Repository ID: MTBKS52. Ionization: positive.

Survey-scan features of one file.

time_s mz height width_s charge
457 389.164 2.2e1 4 -
457 115.962 1.5e1 7 -
457 100.011 6.7e0 3 -
457 326.085 6.1e0 3 -
458 157.998 2.0e1 5 -
458 154.992 1.7e1 6 -
458 159.959 1.5e1 5 -
458 137.986 6.1e0 5 -
458 149.964 5.1e0 4 -
458 348.278 1.0e1 4 -
458 130.004 7.1e0 8 -
459 278.223 1.9e1 4 -
459 135.117 1.5e1 4 -
459 159.118 1.5e1 5 -
460 238.067 3.5e1 7 -
460 354.228 2.5e1 2 -
460 156.970 1.7e1 6 -
460 119.090 7.1e0 5 -
460 270.084 7.0e0 5 -
460 309.107 8.1e0 4 -
460 102.029 3.0e0 5 -
461 187.956 1.1e1 5 -
462 112.959 1.1e1 4 -
462 111.982 2.6e1 9 -
462 139.987 2.1e1 11 -
462 145.929 1.3e1 5 -
463 182.983 1.5e1 6 -
463 137.136 1.0e1 4 -
463 236.938 8.1e0 6 -
463 169.976 1.8e1 6 -
463 102.507 3.0e0 4 -
464 184.987 1.9e1 5 -
464 241.885 1.6e1 6 -
464 117.958 1.1e1 8 -
464 111.519 1.2e1 6 -
464 105.069 3.0e0 4 -
465 112.524 6.1e0 5 -
465 138.965 2.0e0 4 -
466 149.025 4.1e0 4 -
467 143.962 1.0e1 2 -
467 126.953 5.1e0 7 -
468 169.979 2.3e1 4 -
468 174.954 2.0e0 4 -
468 156.969 1.7e1 5 -
469 179.062 3.0e0 4 -
469 112.520 6.8e0 3 -
469 275.880 6.1e0 8 -
470 154.986 1.9e1 6 -
470 126.960 9.1e0 4 -
470 101.971 2.0e0 10 -
471 112.964 2.1e1 7 -
471 102.086 4.1e0 4 -
471 111.983 2.9e1 12 -
471 148.960 3.0e0 5 -
473 682.271 1.1e1 3 -
473 112.957 1.6e1 4 -
473 643.225 3.0e0 3 -
474 102.130 4.1e0 10 -
475 241.887 2.0e1 8 -
475 602.375 5.1e0 5 -
475 143.043 3.0e0 4 -
475 101.971 2.0e0 10 -
475 145.927 1.4e1 4 -
475 140.995 1.1e1 3 -
475 391.280 6.1e0 5 -
476 142.970 7.1e0 4 -
476 171.991 1.8e1 5 -
477 169.976 1.9e1 4 -
477 110.947 5.1e0 5 -
477 112.518 8.1e0 4 -
477 101.505 7.1e0 2 -
478 158.003 2.5e1 20 -
478 113.011 9.1e0 8 -
478 321.883 4.1e0 4 -
478 117.933 8.1e0 7 -
478 201.003 5.1e0 3 -
479 100.508 1.7e1 10 -
479 156.968 1.6e1 9 -
479 195.903 2.0e0 4 -
480 110.018 2.7e1 30 -
481 110.020 2.1e1 5 -
481 114.072 6.1e0 3 -
481 110.979 2.0e0 4 -
482 154.989 1.5e1 10 -
482 143.963 1.5e1 5 -
482 102.007 8.1e0 2 -
482 102.505 4.1e0 3 -
482 112.956 1.0e1 6 -
483 115.968 1.7e1 4 -
483 187.958 5.8e0 4 -
483 101.010 4.1e0 3 -
483 102.087 2.0e0 4 -
483 101.070 4.1e0 5 -
484 303.887 1.2e1 5 -
484 283.240 5.1e0 5 -
484 100.957 4.1e0 6 -
484 143.958 1.9e1 7 -
484 100.506 1.8e1 4 -
484 182.984 1.5e1 4 -
484 638.217 9.1e0 2 -
484 100.011 6.1e0 5 -
484 101.511 5.1e0 4 -
485 117.934 1.1e1 7 -
485 149.029 6.1e0 5 -
485 102.031 5.1e0 5 -
485 142.965 7.2e0 6 -
485 306.888 4.1e0 3 -
485 274.864 3.0e0 5 -
486 130.007 1.0e1 11 -
486 112.972 9.1e0 3 -
486 179.063 2.0e0 5 -
487 113.018 8.1e0 8 -
487 199.988 6.1e0 5 -
487 100.018 4.1e0 5 -
488 169.984 1.5e1 7 -
488 112.515 9.3e0 5 -
488 171.149 4.2e0 3 -
489 159.965 1.9e1 13 -
490 115.968 1.5e1 4 -
490 102.012 7.8e0 6 -
491 137.999 3.0e0 4 -
492 139.986 2.8e1 5 -
492 100.508 2.2e1 21 -
492 116.982 3.0e0 4 -
493 145.930 1.9e1 9 -
493 111.519 1.5e1 10 -
493 149.951 1.1e1 4 -
493 109.103 2.0e0 3 -
493 100.008 6.1e0 3 -
494 137.958 3.0e0 4 -
494 109.518 2.0e0 4 -
495 110.016 2.9e1 3 -
495 114.972 1.4e1 4 -
495 130.011 1.1e1 3 -
496 112.962 1.2e1 4 -
496 131.964 5.3e0 4 -
496 109.020 4.3e0 8 -
497 129.958 5.1e0 4 -
498 113.019 9.1e0 7 -
498 171.997 1.5e1 4 -
498 223.989 5.1e0 4 -
498 143.047 5.1e0 5 -
498 200.983 4.1e0 5 -
499 144.986 6.1e0 2 -
499 160.977 5.1e0 7 -
499 117.933 8.1e0 9 -
500 163.091 3.0e0 3 -
500 140.994 1.2e1 9 -
500 140.960 6.1e0 5 -
501 111.984 3.0e1 8 -
501 158.156 6.1e0 4 -
502 176.974 7.1e0 3 -
502 102.131 4.1e0 2 -
503 110.018 3.1e1 22 -
503 148.478 3.0e0 5 -
503 109.026 2.0e0 3 -
504 169.977 2.8e1 5 -
504 423.161 3.0e0 6 -
504 143.961 1.7e1 18 -
504 111.519 1.5e1 6 -
504 149.951 9.7e0 7 -
504 124.956 4.4e0 3 -
504 102.083 2.0e0 4 -
506 158.005 1.8e1 25 -
506 159.966 2.1e1 3 -
506 102.030 5.1e0 6 -
506 1482.881 2.0e0 5 -
507 303.884 1.2e1 5 -
507 127.966 3.0e0 3 -
508 282.912 7.1e0 5 -
508 165.992 7.1e0 5 -
509 111.517 1.8e1 6 -
509 101.064 7.1e0 8 -
510 100.011 9.1e0 6 -
510 102.013 8.1e0 5 -
510 204.966 4.7e0 4 -
510 102.507 4.1e0 6 -
510 101.505 5.1e0 5 -
511 391.267 6.1e0 3 -
511 127.968 4.1e0 6 -
511 125.981 4.1e0 2 -
511 131.973 3.0e0 3 -
512 115.966 2.0e1 9 -
512 139.983 1.8e1 4 -
512 114.972 1.3e1 7 -
512 138.975 5.1e0 5 -
513 159.972 1.8e1 5 -
513 149.952 1.0e1 4 -
514 101.502 6.1e0 4 -
514 130.004 6.1e0 9 -
515 156.962 1.4e1 3 -
515 152.998 4.1e0 3 -
516 183.978 5.1e0 5 -
517 111.983 2.1e1 10 -
517 112.963 1.8e1 7 -
518 169.976 1.9e1 6 -
519 117.957 1.2e1 4 -
519 147.968 6.1e0 4 -
519 176.982 5.1e0 5 -
519 391.798 5.1e0 4 -
519 171.995 1.9e1 8 -
519 154.992 1.8e1 5 -
519 111.521 1.4e1 5 -
520 241.892 1.4e1 4 -
520 184.991 1.1e1 5 -
520 151.981 4.1e0 6 -
520 100.506 1.8e1 7 -
521 143.039 4.1e0 3 -
522 111.984 2.0e1 5 -
522 159.966 1.9e1 9 -
522 130.009 1.2e1 3 -
522 176.964 5.1e0 5 -
522 303.880 9.1e0 4 -
523 115.963 1.8e1 10 -
524 243.885 6.1e0 4 -
524 102.129 4.1e0 8 -
525 100.013 6.1e0 6 -
525 100.509 2.6e1 10 -
525 155.987 6.4e0 3 -
526 158.004 2.1e1 8 -
526 115.963 1.5e1 5 -
526 155.976 8.1e0 4 -
526 154.986 1.9e1 5 -
526 126.961 9.1e0 4 -
527 112.518 1.1e1 7 -
527 102.087 4.1e0 4 -
527 143.962 1.9e1 6 -
528 260.889 4.1e0 4 -
528 110.522 6.1e0 7 -
529 110.019 3.4e1 27 -
529 111.987 2.3e1 6 -
529 111.519 1.6e1 8 -
530 211.879 2.0e0 4 -
530 115.968 1.9e1 6 -
530 102.028 8.1e0 5 -
530 176.971 7.1e0 8 -
530 114.072 4.1e0 3 -
531 112.506 7.3e0 4 -
532 111.982 2.6e1 6 -
532 112.962 1.8e1 9 -
532 163.997 4.1e0 5 -
533 241.884 2.0e1 6 -
533 159.967 1.9e1 7 -
533 157.999 1.8e1 11 -
533 113.015 1.1e1 5 -
533 101.071 8.8e0 4 -
533 187.966 8.1e0 6 -
533 163.101 3.0e0 5 -
533 169.976 1.6e1 6 -
533 114.976 1.2e1 3 -
533 125.970 6.1e0 5 -
533 102.095 2.0e0 4 -
534 115.962 2.1e1 3 -
534 253.908 5.1e0 4 -
534 102.508 4.3e0 4 -
534 154.991 2.0e1 7 -
535 243.885 6.6e0 6 -
536 241.882 2.1e1 4 -
536 115.966 2.1e1 5 -
536 101.009 5.1e0 8 -
536 200.993 4.1e0 7 -
537 156.971 1.7e1 6 -
537 101.510 6.1e0 5 -
538 143.962 1.7e1 13 -
538 195.911 5.1e0 5 -
538 158.005 1.8e1 5 -
538 126.963 6.1e0 3 -
538 129.952 6.1e0 6 -
539 102.009 5.1e0 3 -
539 112.515 1.2e1 6 -
540 111.522 1.4e1 8 -
540 140.999 8.4e0 4 -
540 129.059 8.0e0 2 -
540 102.127 5.1e0 5 -
540 419.219 2.7e1 3 -
540 169.980 1.7e1 7 -
541 199.998 6.1e0 3 -
541 111.981 2.3e1 3 -
541 106.076 7.1e0 4 -
541 178.985 3.0e0 4 -
542 160.972 4.1e0 4 -
542 111.518 1.7e1 18 -
542 221.048 8.7e0 7 -
542 482.115 5.1e0 6 -
542 110.518 5.1e0 5 -
543 147.963 4.1e0 4 -
543 148.968 3.0e0 5 -
543 248.008 3.0e0 3 -
543 117.934 6.1e0 5 -
543 386.959 6.1e0 2 -
544 410.161 1.9e1 9 -
544 369.167 1.7e1 7 -
544 142.959 7.4e0 5 -
544 140.954 7.4e0 4 -
544 223.064 2.0e0 3 -
544 466.209 3.0e1 3 -
544 126.959 9.1e0 10 -
544 109.513 4.1e0 6 -
544 460.271 2.0e0 5 -
545 486.097 1.8e1 4 -
545 114.018 3.0e0 4 -
545 100.011 9.1e0 6 -
545 101.511 4.8e0 4 -
546 121.067 2.9e1 5 -
546 276.886 3.0e0 4 -
546 113.017 1.3e1 4 -
546 303.874 8.6e0 8 -
546 156.987 8.2e0 5 -
547 165.985 1.0e1 7 -
547 488.248 8.1e0 5 -
547 114.070 2.0e0 3 -
548 156.959 1.1e1 4 -
548 475.249 1.3e1 4 -
548 102.091 5.1e0 4 -
548 102.131 5.1e0 9 -
549 404.205 2.7e1 4 -
549 268.128 8.1e0 7 -
549 242.888 8.1e0 4 -
549 430.220 3.0e0 7 -
549 139.991 2.5e1 17 -
549 156.968 1.9e1 8 -
549 126.963 1.0e1 2 -
550 184.981 2.0e1 7 -
550 476.223 3.0e0 5 -
551 121.065 2.5e1 8 -
551 258.888 1.3e1 6 -
551 169.974 2.1e1 7 -
551 101.013 5.0e0 5 -
551 102.095 3.0e0 4 -
551 102.510 2.0e0 6 -
552 176.984 7.1e0 2 -
552 100.014 4.9e0 4 -
552 106.071 3.0e0 4 -
553 100.507 2.2e1 14 -
553 154.986 2.1e1 8 -
554 201.004 4.1e0 3 -
554 147.068 3.0e0 3 -
554 183.067 2.0e0 5 -
554 112.518 1.4e1 5 -
554 129.059 3.0e0 4 -
555 115.965 1.9e1 13 -
555 171.989 1.5e1 4 -
555 321.032 5.1e0 4 -
555 103.946 2.0e0 7 -
555 474.252 2.8e1 6 -
555 112.964 1.9e1 7 -
555 113.014 9.1e0 6 -
555 487.092 9.1e0 5 -
556 143.964 1.7e1 7 -
556 386.198 7.1e0 6 -
556 130.006 1.6e1 3 -
557 127.963 5.1e0 3 -
558 158.004 1.9e1 5 -
558 100.008 1.1e1 6 -
559 258.893 1.5e1 10 -
559 144.991 8.1e0 4 -
559 213.892 7.1e0 3 -
559 274.894 3.0e0 4 -
560 111.983 2.2e1 5 -
560 157.999 2.1e1 5 -
560 182.980 1.8e1 7 -
560 145.930 1.3e1 6 -
560 112.522 7.7e0 4 -
560 110.518 6.0e0 5 -
560 124.958 5.1e0 3 -
560 169.978 1.8e1 5 -
560 111.959 6.2e0 4 -
560 125.979 6.1e0 6 -
560 112.106 3.0e0 4 -
560 114.077 2.0e0 5 -
561 114.968 9.9e0 2 -
561 143.955 1.2e1 3 -
561 117.964 1.0e1 7 -
562 171.994 1.6e1 4 -
562 102.125 7.1e0 2 -
562 188.970 4.1e0 6 -
562 101.509 5.1e0 5 -
563 139.990 2.4e1 6 -
563 291.867 2.0e0 5 -
564 130.009 1.2e1 3 -
564 127.978 6.1e0 4 -
564 244.896 2.0e0 4 -
565 115.968 1.4e1 3 -
565 145.930 1.2e1 4 -
565 114.018 4.1e0 3 -
566 110.513 3.0e0 5 -
566 183.982 3.0e0 3 -
566 117.958 9.2e0 5 -
566 146.988 3.0e0 12 -
567 158.008 1.5e1 4 -
567 391.283 8.6e0 4 -
567 223.987 7.3e0 6 -
567 143.040 6.1e0 5 -
567 128.028 3.0e0 5 -
568 113.016 9.3e0 4 -
569 102.092 4.1e0 6 -
569 140.997 1.2e1 4 -
570 303.886 1.1e1 5 -
570 102.124 4.1e0 3 -
570 144.986 7.1e0 4 -
